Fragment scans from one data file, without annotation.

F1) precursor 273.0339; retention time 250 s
70-100%: 193.077 / 273.034
